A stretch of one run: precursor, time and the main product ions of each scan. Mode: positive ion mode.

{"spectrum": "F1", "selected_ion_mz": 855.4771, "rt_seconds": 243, "masses": [360.194, 397.247, 298.180, 496.313, 263.143, 361.198, 497.315, 197.133, 369.249, 468.318, 296.200, 398.248, 478.304, 199.115], "heights": [999, 405, 256, 231, 219, 210, 95, 88, 85, 77, 77, 69, 62, 57]}

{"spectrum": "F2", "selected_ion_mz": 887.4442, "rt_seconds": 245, "masses": [480.283, 365.221, 337.226, 481.286, 252.139, 183.154, 261.128, 366.225, 155.088, 233.134, 338.230, 772.405, 136.084, 627.355], "heights": [999, 955, 749, 246, 240, 236, 215, 212, 193, 183, 143, 128, 124, 121]}

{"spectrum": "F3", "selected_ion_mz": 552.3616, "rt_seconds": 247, "masses": [229.160, 211.150, 183.154, 230.163, 324.230, 212.152, 342.240, 306.220, 184.157, 325.231], "heights": [999, 379, 191, 114, 75, 48, 39, 36, 25, 20]}

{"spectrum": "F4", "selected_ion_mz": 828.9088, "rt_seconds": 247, "masses": [341.185, 244.134, 226.124, 434.202, 342.188, 673.338, 526.268, 395.229, 323.174, 209.098, 406.209, 531.257, 115.093, 245.135], "heights": [999, 358, 251, 221, 158, 126, 121, 119, 99, 89, 83, 78, 72, 69]}

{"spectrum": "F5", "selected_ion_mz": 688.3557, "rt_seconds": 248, "masses": [169.139, 338.136, 437.205, 409.210, 197.133, 155.088, 116.077, 339.140, 438.207, 410.232, 170.141, 310.147, 573.313, 302.155], "heights": [999, 736, 534, 504, 269, 218, 158, 152, 143, 119, 111, 107, 104, 95]}

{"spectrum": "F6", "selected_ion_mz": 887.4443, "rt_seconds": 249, "masses": [480.283, 365.222, 337.226, 481.283, 252.138, 263.142, 183.153, 261.128, 366.222, 211.149, 136.082, 155.088, 338.228, 233.133], "heights": [999, 930, 758, 302, 232, 220, 203, 186, 174, 165, 145, 134, 127, 123]}

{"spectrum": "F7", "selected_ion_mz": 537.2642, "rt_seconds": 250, "masses": [263.143, 226.159, 129.109, 217.139, 169.137, 240.140, 245.131, 389.200, 264.148, 136.081, 371.192, 197.136, 326.176, 120.086], "heights": [999, 598, 359, 334, 258, 213, 205, 198, 189, 163, 150, 142, 138, 126]}

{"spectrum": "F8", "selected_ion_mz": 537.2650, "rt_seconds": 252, "masses": [263.144, 226.160, 129.110, 217.140, 169.140, 245.133, 240.139, 181.108, 389.200, 326.173, 264.150, 136.083, 120.090, 376.174], "heights": [999, 521, 357, 264, 257, 213, 180, 176, 173, 171, 167, 147, 146, 118]}

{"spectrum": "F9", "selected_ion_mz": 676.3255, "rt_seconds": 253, "masses": [263.144, 226.160, 264.147, 376.173, 217.140, 326.176, 389.220, 181.104, 229.109, 129.109, 197.134, 201.114, 245.134, 209.098], "heights": [999, 338, 150, 147, 131, 97, 95, 88, 83, 80, 76, 74, 71, 70]}

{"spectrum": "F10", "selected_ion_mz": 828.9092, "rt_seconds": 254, "masses": [341.186, 244.135, 434.206, 226.124, 342.189, 526.271, 395.233, 673.343, 209.098, 406.211, 323.177, 531.255, 245.135, 181.103], "heights": [999, 397, 238, 236, 169, 131, 111, 108, 94, 91, 85, 83, 66, 56]}

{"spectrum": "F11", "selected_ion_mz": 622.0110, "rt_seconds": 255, "masses": [540.008, 477.988, 351.206, 393.977, 558.020, 475.995, 541.010, 331.958, 455.988, 266.118, 413.984, 415.974, 263.146, 379.203], "heights": [999, 380, 298, 276, 245, 195, 167, 162, 155, 143, 141, 138, 119, 116]}

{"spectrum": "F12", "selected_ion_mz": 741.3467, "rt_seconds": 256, "masses": [263.143, 217.139, 226.158, 233.101, 245.133, 264.147, 261.095, 326.178, 360.194, 714.383, 185.100, 229.156, 209.099, 120.089], "heights": [999, 230, 227, 186, 148, 138, 104, 100, 97, 94, 91, 73, 67, 60]}

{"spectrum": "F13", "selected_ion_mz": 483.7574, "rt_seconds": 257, "masses": [263.144, 296.201, 197.134, 169.139, 360.195, 395.266, 409.211, 310.146, 381.218, 264.145, 292.133, 297.206, 393.249, 294.186], "heights": [999, 712, 627, 614, 396, 367, 279, 253, 214, 171, 168, 163, 133, 126]}

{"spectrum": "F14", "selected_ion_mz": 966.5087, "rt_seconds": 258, "masses": [360.196, 263.144, 508.279, 409.211, 361.198, 381.215, 509.280, 480.283, 169.140, 310.145, 410.213, 264.147, 197.135, 607.346], "heights": [999, 203, 198, 179, 153, 58, 45, 44, 43, 40, 34, 24, 22, 22]}

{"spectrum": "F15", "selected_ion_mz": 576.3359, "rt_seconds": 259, "masses": [390.733, 404.729, 342.206, 231.174, 391.234, 405.234, 155.088, 211.146, 183.153, 410.251, 356.204, 226.160, 331.198, 313.694], "heights": [999, 701, 498, 370, 362, 318, 313, 245, 233, 222, 211, 210, 166, 162]}

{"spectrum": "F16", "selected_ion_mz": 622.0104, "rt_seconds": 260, "masses": [540.008, 477.989, 558.019, 393.973, 475.994, 455.988, 413.978, 331.956, 289.948, 415.976, 351.967, 541.010, 245.941, 211.149], "heights": [999, 507, 329, 281, 278, 268, 249, 207, 159, 141, 115, 100, 99, 98]}

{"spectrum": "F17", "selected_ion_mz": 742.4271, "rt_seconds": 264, "masses": [211.150, 441.308, 183.154, 324.232, 155.087, 284.145, 231.176, 399.203, 302.154, 512.287, 484.292, 442.312, 371.214, 245.133], "heights": [999, 803, 597, 568, 407, 396, 371, 342, 307, 269, 242, 195, 188, 182]}

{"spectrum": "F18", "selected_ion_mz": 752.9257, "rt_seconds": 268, "masses": [360.195, 263.144, 361.198, 264.147, 308.201, 638.352, 211.149, 362.201, 409.247, 195.118, 197.132, 296.199, 537.305, 169.140], "heights": [999, 536, 184, 87, 46, 40, 40, 29, 29, 26, 25, 24, 23, 22]}

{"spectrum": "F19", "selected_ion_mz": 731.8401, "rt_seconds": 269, "masses": [263.143, 226.159, 264.145, 217.139, 340.136, 326.174, 169.139, 409.214, 209.098, 245.127, 166.091, 714.386, 360.192, 381.211], "heights": [999, 397, 174, 156, 127, 102, 97, 97, 94, 82, 80, 74, 72, 65]}

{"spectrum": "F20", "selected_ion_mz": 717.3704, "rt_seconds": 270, "masses": [245.119, 409.211, 583.324, 508.279, 381.216, 455.263, 310.143, 169.138, 342.184, 246.121, 410.215, 584.330, 292.135, 197.133], "heights": [999, 646, 300, 278, 266, 238, 214, 181, 175, 159, 149, 129, 120, 106]}

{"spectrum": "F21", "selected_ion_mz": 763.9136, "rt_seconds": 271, "masses": [360.195, 263.144, 361.197, 707.398, 183.155, 211.149, 707.898, 308.201, 708.396, 264.145, 126.062, 382.172, 195.118, 362.200], "heights": [999, 491, 206, 135, 132, 132, 98, 81, 64, 60, 48, 46, 45, 43]}

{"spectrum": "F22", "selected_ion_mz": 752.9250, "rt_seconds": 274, "masses": [360.195, 263.144, 361.198, 264.147, 308.200, 638.353, 183.154, 211.151, 409.247, 362.201, 197.134, 537.304, 195.119, 620.340], "heights": [999, 523, 202, 88, 41, 40, 33, 31, 31, 27, 26, 24, 23, 23]}

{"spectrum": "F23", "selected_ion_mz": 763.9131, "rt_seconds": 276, "masses": [360.196, 263.142, 361.199, 707.399, 183.154, 211.148, 707.898, 308.198, 264.148, 382.177, 708.396, 195.118, 527.806, 708.896], "heights": [999, 432, 223, 180, 134, 130, 129, 64, 62, 57, 51, 49, 37, 33]}

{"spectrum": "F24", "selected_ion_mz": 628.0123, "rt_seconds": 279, "masses": [292.134, 136.082, 181.103, 421.175, 231.177, 169.139, 275.106, 197.133, 258.106, 510.805, 293.135, 211.151, 264.138, 404.148], "heights": [999, 928, 574, 342, 305, 275, 234, 223, 209, 175, 150, 139, 131, 116]}

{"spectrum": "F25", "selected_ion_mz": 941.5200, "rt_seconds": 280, "masses": [292.133, 421.173, 136.082, 441.309, 181.102, 169.139, 231.176, 275.106, 211.150, 422.175, 293.132, 258.111, 197.134, 310.213], "heights": [999, 725, 443, 336, 267, 185, 170, 161, 154, 149, 149, 139, 136, 124]}

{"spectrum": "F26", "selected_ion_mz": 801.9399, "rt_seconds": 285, "masses": [169.140, 437.204, 338.136, 409.209, 342.240, 211.150, 183.155, 438.206, 197.134, 410.222, 550.288, 339.141, 343.242, 245.187], "heights": [999, 809, 782, 667, 601, 342, 339, 237, 192, 187, 165, 128, 114, 109]}

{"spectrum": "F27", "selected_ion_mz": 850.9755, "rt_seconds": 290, "masses": [437.205, 409.210, 338.137, 169.139, 231.176, 211.149, 441.308, 550.287, 438.207, 183.155, 324.230, 607.309, 410.218, 197.134], "heights": [999, 560, 528, 486, 463, 285, 282, 268, 225, 177, 149, 124, 113, 108]}

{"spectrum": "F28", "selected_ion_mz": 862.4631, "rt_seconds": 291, "masses": [437.205, 169.139, 338.138, 231.175, 409.211, 211.149, 183.155, 441.309, 438.207, 500.289, 197.134, 649.819, 650.325, 754.889], "heights": [999, 979, 678, 589, 457, 365, 359, 281, 261, 249, 228, 223, 219, 210]}

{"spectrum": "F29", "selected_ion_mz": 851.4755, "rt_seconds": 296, "masses": [437.204, 338.138, 409.209, 231.176, 169.140, 438.208, 550.288, 441.306, 183.155, 211.149, 324.231, 410.216, 197.132, 461.269], "heights": [999, 632, 532, 506, 479, 328, 294, 256, 228, 216, 203, 195, 191, 138]}

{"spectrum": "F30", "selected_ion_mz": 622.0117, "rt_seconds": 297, "masses": [540.007, 477.988, 558.015, 393.975, 475.995, 331.956, 289.949, 455.987, 413.978, 351.962, 415.974, 541.010, 457.988, 269.942], "heights": [999, 422, 232, 224, 219, 187, 185, 183, 175, 153, 138, 116, 101, 83]}

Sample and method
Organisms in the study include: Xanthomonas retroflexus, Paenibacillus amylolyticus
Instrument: microTOF LC
Extract: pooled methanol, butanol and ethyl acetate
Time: 24 h
Medium: 50% tryptic soy agar
Title: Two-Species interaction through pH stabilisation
